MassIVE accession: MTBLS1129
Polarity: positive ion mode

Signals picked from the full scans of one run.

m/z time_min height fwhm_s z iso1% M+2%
149.081 8.42 4.8e3 59 - - -
229.139 8.43 8.4e3 2 - - -
261.130 8.43 7.8e3 75 1 10 -
353.148 8.43 2.0e3 2 - - -
585.268 8.43 7.8e3 3 1 33 -
607.254 8.43 7.6e3 2 1 34 -
584.261 8.43 6.4e3 3 - - -
820.611 8.43 3.6e3 5 1 44 -
516.383 8.43 2.9e3 4 - - -
561.416 8.44 2.8e3 3 - - -
706.589 8.45 3.1e3 28 - - -
851.560 8.45 2.1e3 6 - - -
776.585 8.45 8.2e3 3 1 23 -
190.106 8.46 2.3e3 3 - - -
147.929 8.46 3.0e3 3 - - -
242.285 8.46 2.2e3 3 - - -
560.416 8.47 2.3e3 8 - - -
737.515 8.47 6.3e3 4 1 36 10
229.139 8.48 8.3e3 3 - - -
567.377 8.48 6.5e3 3 1 29 -
242.282 8.48 2.2e3 2 - - -
693.489 8.49 1.2e4 4 1 37 8
593.397 8.50 2.4e3 3 1 43 -
171.152 8.50 2.1e3 6 - - -
284.297 8.51 1.5e4 2 - - -
312.329 8.51 8.3e3 3 - - -
393.213 8.51 6.4e3 2 - - -
316.932 8.51 4.7e3 2 - - -
132.055 8.51 3.8e3 1 - - -
382.318 8.51 2.7e3 21 - - -
368.335 8.51 2.5e3 2 - - -
236.073 8.51 4.9e3 59 - - -
721.645 8.51 2.6e3 5 1 52 -
672.543 8.51 2.1e3 5 1 39 -
229.142 8.52 8.6e3 6 - - -
427.304 8.52 6.9e3 65 - - -
471.333 8.52 4.8e3 67 - - -
628.514 8.52 4.0e3 4 1 36 -
835.600 8.52 3.6e3 22 - - -
441.349 8.52 2.0e3 3 1 43 -
